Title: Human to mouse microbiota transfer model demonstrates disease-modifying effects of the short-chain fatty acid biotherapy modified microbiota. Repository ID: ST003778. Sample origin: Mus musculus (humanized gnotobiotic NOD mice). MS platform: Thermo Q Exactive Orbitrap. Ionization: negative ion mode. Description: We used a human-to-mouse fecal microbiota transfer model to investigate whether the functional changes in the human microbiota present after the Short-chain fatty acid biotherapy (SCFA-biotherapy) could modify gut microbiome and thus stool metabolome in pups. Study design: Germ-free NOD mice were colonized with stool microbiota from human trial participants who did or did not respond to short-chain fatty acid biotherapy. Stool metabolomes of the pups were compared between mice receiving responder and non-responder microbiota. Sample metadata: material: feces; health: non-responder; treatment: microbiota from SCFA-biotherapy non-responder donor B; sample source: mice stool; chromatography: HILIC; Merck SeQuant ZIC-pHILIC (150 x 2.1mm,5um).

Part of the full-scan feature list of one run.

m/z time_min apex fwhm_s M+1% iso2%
390.1750 11.54 2.8e5 17 - -
342.1492 11.54 2.7e5 15 - -
174.0601 11.54 2.7e5 18 - -
313.1043 11.55 7.8e5 20 - -
197.0454 11.55 7.7e5 21 - -
285.0940 11.55 4.3e5 19 - -
232.0824 11.57 1.1e6 63 - -
199.0247 11.57 5.0e5 18 - -
260.1334 11.57 4.6e5 21 - -
368.0815 11.57 3.5e5 21 - -
150.0411 11.57 3.5e5 24 - -
155.0460 11.57 3.5e5 21 - -
344.1651 11.57 3.2e5 17 - -
194.0747 11.57 2.7e5 33 - -
216.1134 11.58 2.2e6 18 - -
225.0644 11.58 5.2e5 21 - -
124.9912 11.60 1.4e6 14 - -
121.0293 11.60 6.4e5 20 - -
740.4929 11.60 4.6e5 28 46 -
403.1027 11.60 3.2e5 20 - -
343.1623 11.61 1.9e6 19 - -
171.0410 11.61 1.1e6 18 - -
198.0882 11.61 4.6e5 20 - -
256.1665 11.63 4.4e5 14 - -
385.1099 11.64 5.6e5 21 - -
202.1195 11.64 3.4e5 17 - -
369.1658 11.64 2.8e5 39 - -
223.0279 11.64 2.8e5 15 - -
283.0783 11.66 1.8e6 16 - -
185.0566 11.66 9.9e5 19 - -
414.1387 11.66 4.8e5 32 - -
160.0977 11.66 4.0e5 15 - -
138.0673 11.66 3.8e5 19 - -
238.0952 11.66 2.7e5 25 - -
455.1664 11.68 6.3e5 24 - -
378.1400 11.68 3.5e5 47 - -
415.1745 11.68 3.5e5 59 - -
275.0893 11.68 3.2e5 56 - -
147.0298 11.69 6.7e5 15 - -
129.0192 11.69 6.2e5 24 - -
511.1774 11.69 2.9e5 26 - -
288.0704 11.71 5.1e5 19 - -
334.1141 11.71 3.6e5 47 - -
308.1352 11.71 3.2e5 33 - -
321.0612 11.74 4.4e5 21 - -
167.0348 11.74 3.9e5 23 - -
256.0586 11.74 3.3e5 18 - -
133.0505 11.75 5.9e5 28 - -
138.0559 11.75 4.3e5 47 - -
269.0779 11.75 3.7e5 16 - -
172.9913 11.75 3.2e5 21 - -
164.0351 11.75 2.9e5 23 - -
289.0563 11.75 2.9e5 25 - -
153.0390 11.77 1.6e6 17 17 -
416.2139 11.77 3.5e5 19 - -
322.1152 11.78 1.1e6 22 - -
243.1237 11.78 8.6e5 49 - -
347.1461 11.78 6.3e5 28 - -
307.0855 11.80 2.3e6 17 - -
274.1407 11.80 2.2e6 17 15 -
318.0828 11.80 2.1e6 19 - -
230.1029 11.80 4.5e5 19 - -
178.0718 11.80 4.3e5 19 - -
358.0913 11.80 3.5e5 17 - -
350.1085 11.80 2.9e5 17 - -
339.1921 11.81 4.3e5 13 - -
332.1466 11.81 4.2e5 48 - -
225.0990 11.83 1.4e6 16 - -
432.1500 11.83 5.6e5 58 - -
217.0355 11.84 6.9e5 23 - -
313.0559 11.84 6.3e5 21 - -
173.0078 11.84 3.7e5 15 - -
317.1349 11.84 2.9e5 29 - -
613.2081 11.84 2.8e5 12 - -
273.1090 11.86 1.5e6 72 - -
329.1470 11.86 8.4e5 17 - -
258.1094 11.86 7.0e5 39 - -
319.1152 11.86 5.2e5 18 - -
387.1889 11.86 4.2e5 16 - -
189.0403 11.86 3.5e5 27 - -
242.0780 11.87 2.8e6 15 8 -
251.0771 11.87 2.4e6 50 - -
298.0908 11.87 3.7e5 21 - -
174.0406 11.87 3.7e5 23 - -
360.1283 11.87 2.8e5 51 - -
375.1404 11.87 2.7e5 33 - -
220.0394 11.89 1.7e6 15 - -
259.0821 11.89 1.1e6 24 - -
256.0938 11.89 6.9e5 34 - -
113.0354 11.89 5.0e5 26 - -
286.1884 11.89 4.8e5 32 - -
349.1618 11.89 4.3e5 18 - -
178.0437 11.89 3.9e5 16 - -
330.1311 11.89 2.7e5 27 - -
431.0820 11.90 7.1e5 27 - -
317.0814 11.92 1.4e6 16 - -
346.1616 11.92 7.0e5 23 - -
311.1372 11.92 4.6e5 12 - -
290.1221 11.92 4.4e5 28 - -
135.0450 11.92 3.4e5 17 - -
